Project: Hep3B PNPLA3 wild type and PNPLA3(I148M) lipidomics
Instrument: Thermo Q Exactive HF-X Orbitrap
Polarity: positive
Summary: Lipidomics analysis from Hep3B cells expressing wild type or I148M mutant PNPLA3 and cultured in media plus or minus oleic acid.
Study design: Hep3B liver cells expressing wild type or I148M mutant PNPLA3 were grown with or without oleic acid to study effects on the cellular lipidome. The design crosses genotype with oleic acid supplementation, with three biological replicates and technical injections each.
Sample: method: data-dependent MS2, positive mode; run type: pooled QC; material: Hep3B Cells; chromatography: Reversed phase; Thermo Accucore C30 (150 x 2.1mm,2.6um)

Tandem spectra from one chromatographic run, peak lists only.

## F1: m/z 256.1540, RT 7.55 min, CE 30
| m/z | rel. int. |
|---|---|
| 62.0667 | 227 |
| 77.0693 | 171 |
| 114.1421 | 180 |
| 171.1588 | 173 |
| 211.0205 | 880 |
| 211.0335 | 999 |
| 218.8525 | 201 |

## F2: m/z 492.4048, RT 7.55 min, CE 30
| m/z | rel. int. |
|---|---|
| 62.9347 | 473 |
| 97.0512 | 468 |
| 129.0266 | 513 |
| 184.0206 | 488 |
| 201.1051 | 429 |
| 210.9962 | 449 |
| 211.0195 | 795 |
| 211.0257 | 773 |
| 302.7942 | 999 |
| 341.7563 | 544 |
| 414.1827 | 504 |
| 414.7118 | 510 |

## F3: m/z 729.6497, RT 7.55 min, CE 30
| m/z | rel. int. |
|---|---|
| 109.8578 | 350 |
| 125.1288 | 261 |
| 146.9377 | 343 |
| 219.2482 | 297 |
| 284.3170 | 335 |
| 302.7989 | 999 |
| 361.9271 | 279 |
| 384.3260 | 394 |
| 412.3574 | 612 |
| 427.0117 | 315 |
| 431.3986 | 311 |

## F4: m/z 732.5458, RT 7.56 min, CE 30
| m/z | rel. int. |
|---|---|
| 80.9523 | 230 |
| 89.9558 | 259 |
| 128.1493 | 228 |
| 133.0855 | 299 |
| 206.0398 | 258 |
| 233.9357 | 247 |
| 302.7869 | 999 |
| 347.9903 | 275 |
| 373.6907 | 268 |
| 384.3256 | 837 |
| 401.3534 | 484 |
| 431.3861 | 283 |
| 523.4084 | 256 |
| 701.2823 | 354 |

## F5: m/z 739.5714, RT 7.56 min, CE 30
| m/z | rel. int. |
|---|---|
| 239.0871 | 664 |
| 302.7902 | 999 |
| 347.1373 | 688 |
| 461.3142 | 714 |

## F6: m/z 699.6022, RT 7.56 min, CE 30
| m/z | rel. int. |
|---|---|
| 83.9418 | 359 |
| 95.8552 | 388 |
| 215.8249 | 304 |
| 302.7952 | 999 |
| 384.3242 | 606 |
| 422.3045 | 312 |
| 554.3095 | 309 |

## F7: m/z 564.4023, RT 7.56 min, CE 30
| m/z | rel. int. |
|---|---|
| 59.0714 | 91 |
| 62.0625 | 135 |
| 72.8943 | 104 |
| 108.0705 | 99 |
| 211.1143 | 999 |
| 278.2878 | 85 |
| 302.7915 | 274 |
| 347.1833 | 106 |
| 352.7881 | 122 |

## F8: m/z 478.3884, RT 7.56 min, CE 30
| m/z | rel. int. |
|---|---|
| 52.0809 | 166 |
| 112.1469 | 148 |
| 212.7736 | 298 |
| 212.7831 | 999 |
| 227.8736 | 188 |
| 227.8876 | 161 |
| 233.8872 | 170 |
| 269.1979 | 158 |
| 302.7881 | 281 |

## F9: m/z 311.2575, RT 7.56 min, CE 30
| m/z | rel. int. |
|---|---|
| 54.0750 | 541 |
| 78.8711 | 747 |
| 83.0859 | 599 |
| 131.1342 | 585 |
| 186.1056 | 649 |
| 212.7803 | 811 |
| 244.8466 | 790 |
| 302.7915 | 999 |
| 311.2574 | 846 |

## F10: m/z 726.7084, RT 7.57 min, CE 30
| m/z | rel. int. |
|---|---|
| 61.0179 | 508 |
| 62.0204 | 562 |
| 78.9525 | 501 |
| 98.1011 | 516 |
| 137.8547 | 647 |
| 138.0295 | 524 |
| 211.1031 | 535 |
| 242.9497 | 519 |
| 281.2884 | 531 |
| 302.7876 | 850 |
| 381.3839 | 999 |
| 645.6269 | 901 |

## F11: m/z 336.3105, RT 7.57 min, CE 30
| m/z | rel. int. |
|---|---|
| 61.9798 | 567 |
| 89.0602 | 930 |
| 95.0273 | 469 |
| 150.8570 | 523 |
| 151.0966 | 999 |
| 158.2018 | 524 |
| 210.1592 | 488 |

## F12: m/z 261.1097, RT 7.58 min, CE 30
| m/z | rel. int. |
|---|---|
| 102.9231 | 247 |
| 106.8691 | 219 |
| 112.0257 | 236 |
| 167.8336 | 231 |
| 195.9269 | 235 |
| 215.0145 | 210 |
| 261.1097 | 999 |

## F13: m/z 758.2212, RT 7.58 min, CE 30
| m/z | rel. int. |
|---|---|
| 65.0258 | 349 |
| 85.0247 | 318 |
| 117.9391 | 398 |
| 124.8357 | 353 |
| 191.0316 | 340 |
| 244.9759 | 361 |
| 299.0618 | 603 |
| 302.7836 | 999 |
| 420.5159 | 367 |
| 426.8840 | 326 |
| 430.7795 | 345 |
| 634.7533 | 426 |

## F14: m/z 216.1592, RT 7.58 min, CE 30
| m/z | rel. int. |
|---|---|
| 65.0174 | 243 |
| 66.9030 | 247 |
| 181.1223 | 263 |
| 192.9008 | 271 |
| 193.0224 | 999 |
| 199.0959 | 428 |

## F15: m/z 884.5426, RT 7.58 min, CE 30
| m/z | rel. int. |
|---|---|
| 62.8950 | 367 |
| 64.9259 | 308 |
| 68.9371 | 359 |
| 89.9830 | 358 |
| 93.0705 | 409 |
| 115.1328 | 359 |
| 169.1829 | 335 |
| 309.2386 | 321 |
| 385.2726 | 999 |
| 390.3700 | 374 |
| 405.4896 | 421 |
| 610.7535 | 396 |
| 636.9817 | 370 |
| 698.0691 | 400 |
| 758.3586 | 405 |

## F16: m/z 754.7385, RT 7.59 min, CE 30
| m/z | rel. int. |
|---|---|
| 73.0401 | 369 |
| 74.0969 | 698 |
| 118.0046 | 295 |
| 184.0733 | 433 |
| 192.9204 | 302 |
| 199.7740 | 336 |
| 235.9276 | 287 |
| 237.9184 | 277 |
| 292.2227 | 360 |
| 302.7994 | 999 |
| 386.2993 | 299 |
| 579.5367 | 308 |
| 645.6314 | 345 |
| 702.0427 | 462 |

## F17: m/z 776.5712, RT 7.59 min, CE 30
| m/z | rel. int. |
|---|---|
| 56.0542 | 901 |
| 175.8492 | 909 |
| 192.1971 | 925 |
| 197.9825 | 999 |
| 219.2609 | 950 |
| 256.8390 | 967 |
| 342.0065 | 957 |
| 388.6986 | 946 |

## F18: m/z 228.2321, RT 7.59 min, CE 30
| m/z | rel. int. |
|---|---|
| 84.9601 | 142 |
| 95.0859 | 98 |
| 149.0596 | 236 |
| 196.9279 | 125 |
| 205.0392 | 260 |
| 228.2317 | 999 |

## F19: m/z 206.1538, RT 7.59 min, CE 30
| m/z | rel. int. |
|---|---|
| 60.9847 | 60 |
| 103.8719 | 63 |
| 126.1146 | 64 |
| 166.1700 | 60 |
| 182.8983 | 59 |
| 183.0375 | 81 |
| 188.1066 | 86 |
| 206.1536 | 999 |

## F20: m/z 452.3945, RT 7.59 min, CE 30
| m/z | rel. int. |
|---|---|
| 54.0627 | 539 |
| 116.0706 | 490 |
| 133.0857 | 593 |
| 171.8343 | 613 |
| 172.0351 | 547 |
| 223.8315 | 627 |
| 302.7925 | 999 |
| 309.9548 | 601 |
| 328.8151 | 558 |
| 384.2368 | 611 |

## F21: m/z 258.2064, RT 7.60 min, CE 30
| m/z | rel. int. |
|---|---|
| 62.9727 | 684 |
| 74.0970 | 776 |
| 84.9473 | 578 |
| 105.0838 | 569 |
| 120.0146 | 588 |
| 145.0177 | 591 |
| 182.8824 | 692 |
| 217.9091 | 713 |
| 219.0308 | 662 |
| 235.0501 | 999 |
| 236.8914 | 711 |

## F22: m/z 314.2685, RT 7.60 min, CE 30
| m/z | rel. int. |
|---|---|
| 85.0498 | 956 |
| 238.3012 | 891 |
| 243.7834 | 832 |
| 302.7951 | 999 |

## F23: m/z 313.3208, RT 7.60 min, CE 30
| m/z | rel. int. |
|---|---|
| 71.9297 | 278 |
| 142.1533 | 311 |
| 142.1590 | 766 |
| 158.1736 | 266 |
| 160.0426 | 316 |
| 172.1694 | 597 |
| 184.9416 | 272 |
| 302.7833 | 999 |
| 302.8044 | 483 |
| 313.3205 | 677 |

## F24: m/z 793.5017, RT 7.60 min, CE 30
| m/z | rel. int. |
|---|---|
| 69.0706 | 362 |
| 130.0198 | 427 |
| 152.9254 | 494 |
| 195.8942 | 431 |
| 196.1968 | 414 |
| 198.9768 | 492 |
| 231.0092 | 482 |
| 302.7823 | 999 |
| 302.8023 | 620 |
| 311.2565 | 495 |
| 458.1935 | 420 |
| 701.0328 | 598 |
| 737.6718 | 474 |

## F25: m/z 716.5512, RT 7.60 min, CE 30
| m/z | rel. int. |
|---|---|
| 89.0602 | 899 |
| 133.0859 | 999 |
| 136.8841 | 452 |
| 196.9182 | 533 |
| 302.7900 | 779 |
| 319.3881 | 461 |
| 459.2252 | 486 |
| 474.7400 | 490 |
| 476.4424 | 595 |
| 516.1262 | 570 |

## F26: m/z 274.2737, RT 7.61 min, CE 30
| m/z | rel. int. |
|---|---|
| 91.8749 | 33 |
| 152.0152 | 27 |
| 227.8117 | 32 |
| 274.2737 | 999 |

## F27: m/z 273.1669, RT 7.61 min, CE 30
| m/z | rel. int. |
|---|---|
| 83.0952 | 97 |
| 147.0242 | 122 |
| 204.8526 | 121 |
| 221.1944 | 108 |
| 255.1741 | 116 |
| 273.1666 | 999 |

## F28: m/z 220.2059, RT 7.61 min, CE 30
| m/z | rel. int. |
|---|---|
| 75.9936 | 101 |
| 135.8185 | 110 |
| 220.2055 | 999 |

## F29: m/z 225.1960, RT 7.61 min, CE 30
| m/z | rel. int. |
|---|---|
| 90.8785 | 157 |
| 98.9843 | 199 |
| 100.1122 | 289 |
| 135.0180 | 141 |
| 184.0579 | 140 |
| 225.1964 | 999 |

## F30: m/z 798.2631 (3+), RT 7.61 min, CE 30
| m/z | rel. int. |
|---|---|
| 170.8010 | 302 |
| 172.5997 | 366 |
| 174.1313 | 316 |
| 184.0731 | 947 |
| 214.6669 | 999 |
| 252.8761 | 366 |
| 309.0349 | 290 |
| 354.4991 | 344 |
| 455.2009 | 355 |
| 470.8767 | 402 |
| 878.7491 | 393 |
| 991.6196 | 367 |
| 1008.6126 | 371 |

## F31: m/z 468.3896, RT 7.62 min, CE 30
| m/z | rel. int. |
|---|---|
| 54.8970 | 197 |
| 75.0113 | 265 |
| 78.9473 | 221 |
| 88.1258 | 261 |
| 101.8596 | 213 |
| 133.0859 | 269 |
| 280.8996 | 220 |
| 290.8512 | 247 |
| 302.7954 | 999 |

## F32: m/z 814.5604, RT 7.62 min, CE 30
| m/z | rel. int. |
|---|---|
| 61.8844 | 168 |
| 61.9931 | 200 |
| 114.1280 | 538 |
| 145.0289 | 168 |
| 148.1310 | 174 |
| 184.0734 | 999 |
| 214.0205 | 794 |
| 246.0847 | 169 |
| 431.3813 | 216 |
| 483.0415 | 185 |
| 493.5898 | 208 |
| 556.9487 | 179 |
| 626.4480 | 183 |

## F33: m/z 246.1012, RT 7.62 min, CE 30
| m/z | rel. int. |
|---|---|
| 84.9600 | 999 |
| 87.0264 | 417 |
| 195.8117 | 439 |

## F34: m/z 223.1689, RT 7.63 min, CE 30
| m/z | rel. int. |
|---|---|
| 73.0288 | 381 |
| 89.0599 | 837 |
| 111.0192 | 348 |
| 113.0778 | 340 |
| 120.1524 | 328 |
| 141.9683 | 341 |
| 158.9723 | 474 |
| 159.8831 | 352 |
| 176.9194 | 331 |
| 203.8071 | 384 |
| 218.8333 | 331 |
| 223.1688 | 999 |

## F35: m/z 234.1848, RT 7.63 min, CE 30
| m/z | rel. int. |
|---|---|
| 50.9101 | 88 |
| 51.9766 | 69 |
| 56.9122 | 95 |
| 73.0289 | 98 |
| 74.0226 | 72 |
| 127.9795 | 90 |
| 234.1848 | 999 |

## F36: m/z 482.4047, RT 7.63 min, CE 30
| m/z | rel. int. |
|---|---|
| 62.0210 | 512 |
| 89.0601 | 999 |
| 93.9510 | 350 |
| 118.9480 | 335 |
| 133.0859 | 826 |
| 174.2116 | 394 |
| 290.7228 | 406 |
| 302.7911 | 770 |
| 331.8541 | 390 |
| 340.2916 | 318 |
| 382.3833 | 363 |

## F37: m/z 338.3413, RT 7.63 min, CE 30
| m/z | rel. int. |
|---|---|
| 190.9717 | 270 |
| 280.0227 | 233 |
| 302.7909 | 999 |
| 329.3698 | 242 |

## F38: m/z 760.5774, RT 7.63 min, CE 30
| m/z | rel. int. |
|---|---|
| 56.9583 | 212 |
| 86.8871 | 227 |
| 129.9523 | 213 |
| 133.0861 | 327 |
| 192.0654 | 213 |
| 192.8677 | 239 |
| 216.7492 | 267 |
| 302.7932 | 382 |
| 384.3257 | 999 |
| 401.3516 | 307 |
| 606.2424 | 231 |

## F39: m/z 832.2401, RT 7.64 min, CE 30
| m/z | rel. int. |
|---|---|
| 117.0285 | 592 |
| 161.9574 | 554 |
| 255.8873 | 618 |
| 302.7919 | 999 |
| 312.1235 | 605 |
| 523.9113 | 630 |
| 533.6755 | 587 |
| 600.0067 | 543 |
| 626.3988 | 595 |
| 781.7740 | 594 |

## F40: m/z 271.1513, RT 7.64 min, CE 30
| m/z | rel. int. |
|---|---|
| 55.9179 | 264 |
| 60.9977 | 304 |
| 171.8977 | 334 |
| 240.2318 | 310 |
| 271.1512 | 999 |

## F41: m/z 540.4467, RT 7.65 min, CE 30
| m/z | rel. int. |
|---|---|
| 89.0601 | 999 |
| 133.0857 | 570 |
| 173.0751 | 278 |
| 302.7984 | 754 |
| 376.2800 | 267 |

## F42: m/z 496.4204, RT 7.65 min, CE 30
| m/z | rel. int. |
|---|---|
| 66.8841 | 300 |
| 89.0601 | 625 |
| 116.8778 | 285 |
| 133.0857 | 672 |
| 137.9610 | 285 |
| 179.2136 | 311 |
| 197.0865 | 301 |
| 214.9843 | 999 |
| 214.9951 | 460 |
| 249.2185 | 307 |
| 368.7011 | 326 |
| 474.0980 | 347 |

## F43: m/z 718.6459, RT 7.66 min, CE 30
| m/z | rel. int. |
|---|---|
| 143.8166 | 409 |
| 149.0040 | 516 |
| 215.0431 | 995 |
| 215.0553 | 999 |
| 319.7779 | 472 |
| 338.1924 | 481 |
| 532.6038 | 559 |
| 666.3455 | 509 |
| 712.2936 | 516 |

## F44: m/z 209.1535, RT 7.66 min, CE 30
| m/z | rel. int. |
|---|---|
| 84.9597 | 267 |
| 91.0993 | 230 |
| 94.0405 | 234 |
| 122.8577 | 237 |
| 209.1533 | 999 |

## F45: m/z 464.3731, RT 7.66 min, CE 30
| m/z | rel. int. |
|---|---|
| 72.9168 | 386 |
| 74.0969 | 609 |
| 78.9904 | 347 |
| 149.0235 | 665 |
| 251.8155 | 369 |
| 284.8440 | 408 |
| 289.1273 | 398 |
| 302.7784 | 768 |
| 302.7988 | 999 |

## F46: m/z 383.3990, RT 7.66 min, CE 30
| m/z | rel. int. |
|---|---|
| 86.1127 | 250 |
| 93.0897 | 247 |
| 122.9033 | 263 |
| 135.0836 | 238 |
| 214.8888 | 999 |
| 250.9189 | 251 |
| 254.7987 | 280 |
| 302.7863 | 303 |
| 306.2596 | 277 |
| 308.9149 | 255 |
| 321.6996 | 279 |
| 326.3987 | 247 |

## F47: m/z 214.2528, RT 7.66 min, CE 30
| m/z | rel. int. |
|---|---|
| 62.0050 | 213 |
| 72.0036 | 131 |
| 166.9472 | 133 |
| 168.8142 | 136 |
| 191.0238 | 881 |
| 214.2527 | 999 |

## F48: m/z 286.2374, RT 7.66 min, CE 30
| m/z | rel. int. |
|---|---|
| 55.9706 | 686 |
| 68.9705 | 693 |
| 74.0968 | 999 |
| 78.0411 | 802 |
| 112.0176 | 682 |

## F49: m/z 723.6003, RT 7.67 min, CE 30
| m/z | rel. int. |
|---|---|
| 62.0721 | 73 |
| 184.0737 | 62 |
| 210.9169 | 392 |
| 210.9298 | 103 |
| 232.9440 | 46 |
| 249.8140 | 42 |
| 302.7841 | 78 |
| 302.8026 | 69 |
| 493.3031 | 42 |
| 613.5705 | 41 |
| 617.8831 | 43 |
| 723.5999 | 999 |

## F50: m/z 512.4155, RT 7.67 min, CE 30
| m/z | rel. int. |
|---|---|
| 53.0753 | 254 |
| 82.9646 | 306 |
| 89.0601 | 504 |
| 93.9182 | 254 |
| 133.0861 | 344 |
| 280.7699 | 289 |
| 302.7892 | 999 |
| 339.9141 | 317 |
| 349.8578 | 281 |
| 449.7473 | 321 |

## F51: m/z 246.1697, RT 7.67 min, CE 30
| m/z | rel. int. |
|---|---|
| 61.0210 | 371 |
| 80.9713 | 342 |
| 84.9602 | 999 |
| 92.9157 | 344 |
| 111.8695 | 380 |
| 222.9726 | 412 |

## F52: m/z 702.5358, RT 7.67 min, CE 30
| m/z | rel. int. |
|---|---|
| 62.0542 | 74 |
| 75.8955 | 70 |
| 89.0600 | 274 |
| 112.8928 | 82 |
| 129.8449 | 77 |
| 133.0856 | 189 |
| 233.7939 | 82 |
| 251.8539 | 80 |
| 302.7978 | 358 |
| 355.2983 | 84 |
| 356.3018 | 153 |
| 367.2966 | 108 |
| 384.3249 | 658 |
| 385.3289 | 999 |
| 401.3523 | 126 |
| 402.3551 | 206 |
| 513.1507 | 106 |
| 604.3798 | 83 |

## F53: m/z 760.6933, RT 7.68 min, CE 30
| m/z | rel. int. |
|---|---|
| 65.0567 | 112 |
| 89.0601 | 190 |
| 163.0544 | 128 |
| 211.8598 | 218 |
| 211.8702 | 999 |
| 256.9018 | 127 |
| 302.7863 | 255 |
| 302.8057 | 143 |
| 335.6515 | 124 |
| 384.3250 | 535 |
| 527.1500 | 132 |

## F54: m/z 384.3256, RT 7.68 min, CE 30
| m/z | rel. int. |
|---|---|
| 61.9941 | 259 |
| 105.0701 | 336 |
| 213.9752 | 999 |
| 302.7898 | 341 |
| 330.2180 | 266 |

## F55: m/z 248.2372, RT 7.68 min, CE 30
| m/z | rel. int. |
|---|---|
| 74.0251 | 184 |
| 80.9698 | 154 |
| 82.0457 | 174 |
| 94.9879 | 156 |
| 109.0457 | 175 |
| 139.9278 | 166 |
| 177.9050 | 163 |
| 184.1426 | 177 |
| 248.2371 | 999 |

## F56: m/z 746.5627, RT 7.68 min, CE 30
| m/z | rel. int. |
|---|---|
| 62.0928 | 28 |
| 85.8824 | 23 |
| 89.0600 | 68 |
| 105.0699 | 27 |
| 131.0854 | 28 |
| 133.0858 | 28 |
| 141.0228 | 25 |
| 158.1200 | 22 |
| 184.0733 | 34 |
| 201.1628 | 37 |
| 302.7900 | 85 |
| 355.2985 | 85 |
| 367.2985 | 78 |
| 384.3254 | 999 |
| 385.3286 | 48 |
| 401.3516 | 302 |
| 442.3068 | 27 |
| 641.1286 | 32 |

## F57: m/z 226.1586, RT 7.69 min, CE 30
| m/z | rel. int. |
|---|---|
| 51.9318 | 110 |
| 53.0759 | 110 |
| 55.0593 | 117 |
| 85.8970 | 133 |
| 87.0443 | 146 |
| 94.8946 | 113 |
| 161.9692 | 261 |
| 171.8774 | 114 |
| 182.9436 | 114 |
| 226.1587 | 999 |

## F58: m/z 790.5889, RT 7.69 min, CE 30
| m/z | rel. int. |
|---|---|
| 62.0518 | 407 |
| 89.0600 | 999 |
| 108.9217 | 410 |
| 128.0534 | 414 |
| 130.9948 | 386 |
| 133.0854 | 538 |
| 134.1246 | 391 |
| 184.0726 | 550 |
| 208.7897 | 526 |
| 302.7822 | 454 |
| 302.7977 | 747 |
| 356.8676 | 429 |
| 389.3829 | 428 |
| 425.3878 | 422 |
| 551.3442 | 423 |
| 784.4087 | 428 |

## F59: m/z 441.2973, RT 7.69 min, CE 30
| m/z | rel. int. |
|---|---|
| 61.9856 | 999 |
| 155.9614 | 906 |
| 188.2392 | 796 |
| 261.7764 | 649 |
| 284.8430 | 801 |
| 346.2152 | 681 |

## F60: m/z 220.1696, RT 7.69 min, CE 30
| m/z | rel. int. |
|---|---|
| 58.0444 | 72 |
| 89.9856 | 72 |
| 152.9720 | 79 |
| 202.1580 | 92 |
| 214.1956 | 232 |
| 220.1690 | 999 |

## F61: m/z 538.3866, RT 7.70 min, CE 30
| m/z | rel. int. |
|---|---|
| 59.9101 | 201 |
| 60.0064 | 204 |
| 246.9171 | 220 |
| 262.2526 | 203 |
| 302.7931 | 999 |
| 342.8156 | 222 |
| 381.8615 | 230 |
| 397.3673 | 264 |
| 416.0661 | 222 |

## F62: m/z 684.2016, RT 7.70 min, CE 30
| m/z | rel. int. |
|---|---|
| 94.1065 | 366 |
| 152.0908 | 404 |
| 277.8871 | 417 |
| 302.7953 | 621 |
| 325.7978 | 488 |
| 350.1315 | 493 |
| 359.0258 | 560 |
| 384.3261 | 999 |
| 391.1393 | 449 |
| 424.3021 | 424 |

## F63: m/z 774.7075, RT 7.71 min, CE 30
| m/z | rel. int. |
|---|---|
| 62.0453 | 110 |
| 74.0969 | 999 |
| 168.9040 | 112 |
| 178.8469 | 123 |
| 184.0731 | 408 |
| 223.1015 | 112 |
| 258.3187 | 105 |
| 285.1805 | 102 |
| 299.8969 | 107 |
| 302.7969 | 216 |
| 322.3818 | 112 |
| 345.2448 | 106 |
| 384.3253 | 245 |
| 391.3628 | 111 |
| 401.3500 | 139 |
| 452.2953 | 116 |
| 489.8129 | 125 |
| 510.2467 | 133 |

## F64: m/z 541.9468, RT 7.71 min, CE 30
| m/z | rel. int. |
|---|---|
| 58.0425 | 184 |
| 59.0320 | 280 |
| 89.0602 | 263 |
| 110.8837 | 189 |
| 265.8327 | 198 |
| 282.7307 | 234 |
| 302.7938 | 999 |
| 379.3773 | 211 |
| 410.4829 | 197 |

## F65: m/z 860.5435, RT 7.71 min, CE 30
| m/z | rel. int. |
|---|---|
| 79.9615 | 784 |
| 117.8614 | 676 |
| 137.8794 | 739 |
| 153.0936 | 703 |
| 184.7785 | 692 |
| 200.7821 | 761 |
| 477.9174 | 999 |
| 523.5225 | 792 |

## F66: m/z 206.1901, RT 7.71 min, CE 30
| m/z | rel. int. |
|---|---|
| 61.9837 | 64 |
| 70.8943 | 64 |
| 75.9949 | 65 |
| 183.0379 | 98 |
| 183.1324 | 65 |
| 206.1901 | 999 |

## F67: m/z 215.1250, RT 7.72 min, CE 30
| m/z | rel. int. |
|---|---|
| 51.9229 | 122 |
| 93.1141 | 120 |
| 102.9594 | 128 |
| 109.1013 | 136 |
| 117.9440 | 157 |
| 215.1254 | 999 |

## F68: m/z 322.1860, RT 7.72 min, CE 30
| m/z | rel. int. |
|---|---|
| 79.9635 | 726 |
| 171.1381 | 643 |
| 255.9482 | 641 |
| 270.8367 | 632 |
| 302.7869 | 999 |

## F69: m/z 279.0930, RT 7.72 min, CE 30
| m/z | rel. int. |
|---|---|
| 62.0505 | 70 |
| 66.9109 | 50 |
| 71.0580 | 58 |
| 149.0234 | 165 |
| 159.0101 | 73 |
| 176.0534 | 54 |
| 224.9322 | 49 |
| 279.0929 | 999 |

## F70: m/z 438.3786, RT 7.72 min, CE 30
| m/z | rel. int. |
|---|---|
| 57.9906 | 665 |
| 102.9690 | 646 |
| 133.0858 | 999 |
| 302.7956 | 888 |
| 354.2735 | 653 |
| 392.1714 | 722 |

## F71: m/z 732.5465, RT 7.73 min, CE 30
| m/z | rel. int. |
|---|---|
| 63.9801 | 216 |
| 69.0422 | 212 |
| 89.0601 | 417 |
| 111.0677 | 201 |
| 214.1660 | 999 |
| 214.1787 | 424 |
| 250.9131 | 254 |
| 263.1309 | 295 |
| 302.7921 | 457 |
| 381.3660 | 220 |
| 384.3262 | 747 |
| 447.3057 | 205 |
| 507.5273 | 229 |
| 536.6334 | 262 |
| 577.5021 | 301 |
| 640.9836 | 291 |

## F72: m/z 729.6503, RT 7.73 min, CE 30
| m/z | rel. int. |
|---|---|
| 72.1048 | 400 |
| 214.8887 | 717 |
| 214.9006 | 999 |
| 249.1237 | 323 |
| 302.7866 | 405 |
| 328.6700 | 377 |
| 412.3571 | 426 |
| 556.4667 | 355 |
| 576.4864 | 412 |
| 688.7773 | 387 |
| 721.9066 | 409 |

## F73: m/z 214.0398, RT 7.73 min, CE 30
| m/z | rel. int. |
|---|---|
| 58.8988 | 135 |
| 64.0934 | 123 |
| 108.9861 | 136 |
| 191.0236 | 999 |
| 214.0402 | 323 |

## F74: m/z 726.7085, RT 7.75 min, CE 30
| m/z | rel. int. |
|---|---|
| 84.0637 | 233 |
| 174.8311 | 250 |
| 212.1323 | 275 |
| 234.9281 | 241 |
| 302.7908 | 999 |
| 381.3836 | 715 |
| 384.6860 | 269 |
| 611.6061 | 250 |
| 615.8982 | 304 |
| 645.6261 | 439 |
| 700.8254 | 431 |
